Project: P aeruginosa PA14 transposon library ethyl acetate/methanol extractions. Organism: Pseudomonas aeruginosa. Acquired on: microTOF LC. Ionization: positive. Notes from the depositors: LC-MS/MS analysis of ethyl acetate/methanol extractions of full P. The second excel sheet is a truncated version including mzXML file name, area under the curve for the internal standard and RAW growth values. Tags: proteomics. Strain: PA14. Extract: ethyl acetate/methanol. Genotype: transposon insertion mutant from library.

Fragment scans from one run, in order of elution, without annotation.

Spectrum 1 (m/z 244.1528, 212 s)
strong (>30%): 159.068 172.076 184.073 185.081
medium (5-30%): 104.068 119.059 144.086 145.044 146.062 158.058 160.073 168.077 170.064 173.087 174.083 175.063 177.040 183.069 186.069 187.071 188.082 199.089 200.079 210.075 212.101 228.137 242.152

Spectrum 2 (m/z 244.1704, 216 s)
strong (>30%): 159.067 244.168
medium (5-30%): 158.064 160.065 172.075 173.083 184.075 185.077 186.079 242.151
weak (<5%): 92.050 92.099 147.066 162.056 168.083 175.062 176.070 177.825 187.056 192.065 197.061 200.106

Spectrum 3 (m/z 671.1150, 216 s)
strong (>30%): 347.050
medium (5-30%): 246.004 269.068 325.061 348.053 349.050
weak (<5%): 168.003 190.035 209.049 212.009 225.058 243.058 247.004 247.097 247.996 261.880 303.054 304.069 315.983 330.026 334.896 350.059 593.004 619.780

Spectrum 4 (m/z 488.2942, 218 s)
strong (>30%): 488.295
medium (5-30%): 161.135 180.076 183.022 211.091 217.134 233.137 242.112 242.231 244.175 258.149 260.161 261.158 262.148 273.992 274.193 277.082 280.146 300.054 367.033 398.094 413.271 470.276 471.299 486.231

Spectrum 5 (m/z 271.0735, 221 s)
strong (>30%): 179.058 206.046 207.054 224.057
medium (5-30%): 144.079 162.050 170.056 172.078 178.052 180.063 184.079 197.065 198.091 208.056 217.078 225.062 226.064 234.041 240.047 256.058
weak (<5%): 110.076 151.039 153.043 158.059 175.082 175.867 176.078 182.040 185.987 188.066 202.104 205.032 211.146 235.057 253.053 269.171

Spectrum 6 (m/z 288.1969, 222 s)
strong (>30%): 184.076 270.187 288.197
medium (5-30%): 110.076 158.054 159.065 160.050 172.075 173.074 174.054 175.064 176.067 180.162 183.074 186.046 188.069 191.059 198.095 199.104 271.190 272.158 274.161 286.172
weak (<5%): 155.076 177.044 185.089 197.079 200.106 226.120 268.178 269.888 269.968 273.201

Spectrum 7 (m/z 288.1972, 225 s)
strong (>30%): 159.066 184.074 270.183 286.180
medium (5-30%): 81.068 158.067 160.076 168.080 172.076 175.068 176.070 183.083 185.092 186.072 188.073 198.092 199.088 200.115 202.122 210.087 240.133 271.188 272.193 288.196
weak (<5%): 128.056 160.981 162.059 162.969 189.073 195.980 214.083 268.972 271.077

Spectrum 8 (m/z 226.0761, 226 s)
strong (>30%): 179.060 180.067
medium (5-30%): 181.074 212.058
weak (<5%): 153.058 208.058

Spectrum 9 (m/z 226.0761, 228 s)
strong (>30%): 179.060 180.068 181.074
medium (5-30%): 212.059
weak (<5%): 153.057 154.061 182.078 183.059 184.062 208.060

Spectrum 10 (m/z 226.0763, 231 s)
strong (>30%): 179.059 180.067 181.075
medium (5-30%): 182.078 212.057
weak (<5%): 153.057 154.062 184.061 208.061 209.066

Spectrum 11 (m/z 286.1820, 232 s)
strong (>30%): 184.074 186.056 198.090 286.181
medium (5-30%): 89.036 132.075 145.045 146.060 158.058 159.068 160.077 161.046 162.054 172.076 173.080 174.054 175.064 182.092 183.066 185.081 188.074 199.096 200.070 201.072 208.064 210.092 216.102 224.112 225.151 240.133 240.222 244.160 247.127 268.164 270.185 271.176

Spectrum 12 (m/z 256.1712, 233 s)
strong (>30%): 146.060 159.068 172.077 175.065 184.073 186.059 188.069 198.092
medium (5-30%): 94.067 111.048 118.067 129.067 145.050 149.133 156.078 158.060 160.073 162.050 168.073 171.065 176.067 183.082 184.203 185.081 187.090 189.073 196.069 197.124 199.100 200.074 202.095 203.092 212.099 226.120 240.148 256.168
